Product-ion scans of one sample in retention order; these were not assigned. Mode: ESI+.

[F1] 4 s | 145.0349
m/z | Intensity
145.0343 | 3
122.0190 | 100
121.9659 | 12
102.9701 | 3
97.0075 | 6
84.9598 | 11

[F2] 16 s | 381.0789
m/z | Intensity
381.0782 | 100
306.9928 | 20
288.9830 | 32
284.0282 | 7
283.9253 | 22
278.9496 | 9
256.0154 | 11
233.0588 | 12
199.9899 | 9
196.8772 | 11
179.0484 | 26
172.9529 | 9
162.0223 | 18
76.0217 | 27

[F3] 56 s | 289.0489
m/z | Intensity
279.0652 | 23
261.0536 | 100
217.0645 | 6
192.0337 | 8
182.0009 | 5
174.0217 | 6
86.0957 | 5
56.9652 | 10

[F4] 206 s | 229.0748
m/z | Intensity
229.0748 | 100
109.1010 | 9
67.0546 | 6

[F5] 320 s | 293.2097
m/z | Intensity
293.2090 | 100
227.9201 | 7
178.0829 | 7
151.1112 | 8
106.9997 | 6
95.0492 | 11
81.0702 | 7
74.9956 | 6

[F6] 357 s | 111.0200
m/z | Intensity
106.0147 | 3
98.0072 | 9
97.0094 | 44
96.0092 | 6
89.0020 | 24
88.9525 | 8
88.0042 | 100
87.0040 | 54
78.9991 | 3
77.9988 | 8
70.9421 | 25

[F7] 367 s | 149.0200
m/z | Intensity
149.0231 | 100
140.9513 | 6
130.0287 | 9
121.0282 | 23
108.0565 | 4
105.0334 | 7
93.0698 | 5
67.9352 | 20

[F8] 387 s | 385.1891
m/z | Intensity
339.1839 | 13
306.1754 | 3
301.1676 | 20
284.1608 | 9
283.1574 | 100
265.1472 | 18
56.9654 | 2

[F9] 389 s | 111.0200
m/z | Intensity
98.0071 | 11
97.0095 | 44
96.0092 | 3
90.9476 | 2
89.0019 | 27
88.9524 | 4
88.0042 | 100
87.0040 | 44
78.9990 | 3
77.9989 | 6
70.9420 | 15
57.9352 | 2

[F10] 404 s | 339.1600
m/z | Intensity
316.1406 | 15
293.1247 | 32
283.1451 | 100
275.1143 | 35
227.0828 | 83
189.0054 | 27
177.0053 | 22
174.9899 | 34
173.0107 | 26
158.9952 | 20
145.0154 | 14
131.0000 | 11
116.9718 | 34
57.0704 | 12

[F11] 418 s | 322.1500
m/z | Intensity
322.1468 | 6
300.1335 | 6
299.1297 | 100
297.1143 | 13
282.1224 | 4
281.1188 | 59
279.1040 | 38
277.0872 | 4
217.1272 | 6
165.0361 | 4
149.0118 | 4
112.0283 | 5
95.0855 | 4
90.9475 | 4

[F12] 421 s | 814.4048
m/z | Intensity
561.7293 | 7
551.9580 | 6
323.1948 | 13
221.2056 | 6
184.0731 | 100
86.0965 | 13
70.9337 | 6

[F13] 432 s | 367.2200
m/z | Intensity
329.1989 | 8
312.1908 | 8
311.1884 | 100
293.1777 | 48
112.9909 | 4
74.9971 | 4

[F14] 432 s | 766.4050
m/z | Intensity
402.1470 | 16
360.1560 | 5
331.3075 | 5
299.1949 | 100
184.0726 | 7
162.9074 | 7
88.9975 | 23
62.9821 | 5

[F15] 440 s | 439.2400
m/z | Intensity
393.2316 | 10
360.2206 | 4
338.2078 | 7
337.2044 | 80
320.1975 | 9
319.1939 | 100

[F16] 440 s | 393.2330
m/z | Intensity
337.2053 | 69
332.6614 | 7
319.1942 | 100
251.2301 | 8

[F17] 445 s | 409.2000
m/z | Intensity
409.2030 | 4
353.1765 | 3
351.1612 | 3
336.1691 | 10
335.1662 | 100
334.1661 | 3
333.1505 | 24
331.1345 | 7
283.1141 | 3
255.0661 | 3
237.0569 | 4
146.9738 | 2
90.9477 | 2
72.9373 | 3

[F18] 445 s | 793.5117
m/z | Intensity
439.2365 | 7
394.2350 | 5
393.2310 | 45
360.2208 | 4
338.2076 | 6
337.2044 | 83
320.1976 | 9
319.1939 | 100

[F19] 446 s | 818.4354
m/z | Intensity
818.4274 | 3
798.4774 | 2
745.4285 | 2
428.1578 | 7
326.2140 | 8
325.2111 | 100
323.1959 | 2
184.0731 | 11
162.9069 | 10
88.9974 | 18
62.9820 | 23

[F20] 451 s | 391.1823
m/z | Intensity
323.1957 | 100
318.9703 | 7
303.1842 | 35
286.1753 | 9
285.1741 | 53
262.8346 | 7
259.0552 | 8
176.0118 | 9
118.9227 | 6

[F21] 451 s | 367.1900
m/z | Intensity
321.1564 | 62
303.1458 | 100
285.1354 | 19
203.0215 | 19
189.0054 | 64
185.0103 | 17
177.0055 | 39
174.9899 | 57
173.0104 | 57
170.9954 | 16
158.9949 | 33
145.0157 | 20
116.9842 | 21
116.9719 | 40

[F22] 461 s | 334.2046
m/z | Intensity
334.2046 | 4
329.1992 | 11
312.1909 | 8
311.1885 | 100
294.1807 | 3
293.1780 | 49
56.9653 | 6

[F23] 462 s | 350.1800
m/z | Intensity
350.1780 | 7
328.1649 | 6
327.1613 | 79
326.1636 | 4
325.1459 | 6
310.1543 | 8
309.1502 | 100
308.1509 | 4
307.1347 | 50
305.1189 | 9
237.0568 | 3
90.9476 | 4
72.9374 | 8
70.9581 | 3

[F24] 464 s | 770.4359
m/z | Intensity
770.4396 | 8
448.1860 | 5
422.1696 | 2
418.1393 | 6
404.1600 | 26
402.1389 | 2
401.1352 | 5
302.2131 | 10
301.2105 | 100
162.9071 | 9
116.9919 | 4
90.9764 | 2
88.9974 | 33
62.9821 | 2

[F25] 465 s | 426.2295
m/z | Intensity
385.2033 | 11
347.1892 | 36
329.1773 | 100
311.1671 | 18
309.1496 | 29
296.2975 | 5
205.9871 | 11
203.1398 | 5
164.9843 | 9
146.9735 | 35
51.9404 | 5

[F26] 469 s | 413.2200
m/z | Intensity
413.2189 | 69
384.3271 | 16
356.1989 | 15
338.1833 | 20
273.0634 | 18
259.0474 | 92
245.0307 | 100
231.0154 | 47
195.0674 | 17
189.0057 | 17
181.0526 | 15
157.0157 | 17
131.0000 | 23
57.0703 | 13

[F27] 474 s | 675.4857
m/z | Intensity
395.2455 | 13
360.2226 | 3
357.2316 | 3
355.2135 | 2
340.2248 | 4
339.2604 | 3
339.2202 | 80
338.2078 | 6
337.2043 | 93
321.2095 | 43
320.1988 | 8
319.1937 | 100
184.0738 | 2

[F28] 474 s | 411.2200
m/z | Intensity
411.2190 | 10
378.2091 | 7
356.1971 | 7
355.1928 | 75
353.1761 | 6
338.1842 | 8
337.1817 | 100
336.1702 | 5
335.1661 | 48
333.1506 | 12
146.9738 | 12
90.9477 | 3
72.9373 | 6
70.9580 | 3

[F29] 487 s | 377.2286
m/z | Intensity
156.1383 | 64
100.0757 | 12
88.9419 | 3
57.0703 | 100

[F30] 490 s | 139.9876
m/z | Intensity
139.9877 | 5
116.9718 | 100
98.9612 | 9
74.0966 | 12
72.9374 | 3
57.9352 | 17

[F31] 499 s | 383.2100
m/z | Intensity
341.1792 | 13
340.1658 | 10
339.1640 | 13
215.0368 | 16
205.0168 | 62
201.0222 | 27
192.0032 | 15
191.0005 | 100
187.0055 | 69
183.0474 | 14
176.9849 | 61
172.9902 | 32
144.9944 | 9
132.9953 | 9

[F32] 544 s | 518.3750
m/z | Intensity
473.3182 | 39
417.2545 | 55
362.1969 | 7
361.1928 | 100
305.1284 | 32
249.0693 | 9
201.9921 | 4

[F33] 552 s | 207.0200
m/z | Intensity
190.0975 | 3
184.0008 | 9
166.0968 | 4
165.9906 | 4
165.1136 | 12
156.9909 | 3
149.0602 | 2
148.0866 | 4
133.9746 | 23
124.0865 | 3
116.9714 | 3
116.0528 | 8
115.9639 | 100
113.9634 | 5

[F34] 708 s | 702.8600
m/z | Intensity
362.9253 | 12
294.9384 | 6
226.9512 | 100
158.9638 | 61
90.9765 | 53

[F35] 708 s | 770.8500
m/z | Intensity
674.0321 | 2
648.5496 | 2
576.8373 | 2
526.9394 | 3
430.9103 | 2
362.9255 | 14
294.9386 | 4
226.9513 | 100
158.9639 | 65
142.8137 | 3
90.9765 | 58

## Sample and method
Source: Mus musculus
Acquired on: Q Exactive
Preparation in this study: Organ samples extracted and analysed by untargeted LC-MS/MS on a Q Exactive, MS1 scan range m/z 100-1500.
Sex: female
Project: ABX 3D Mouse Plates 22-28
Keywords: 3DMouse
Accession: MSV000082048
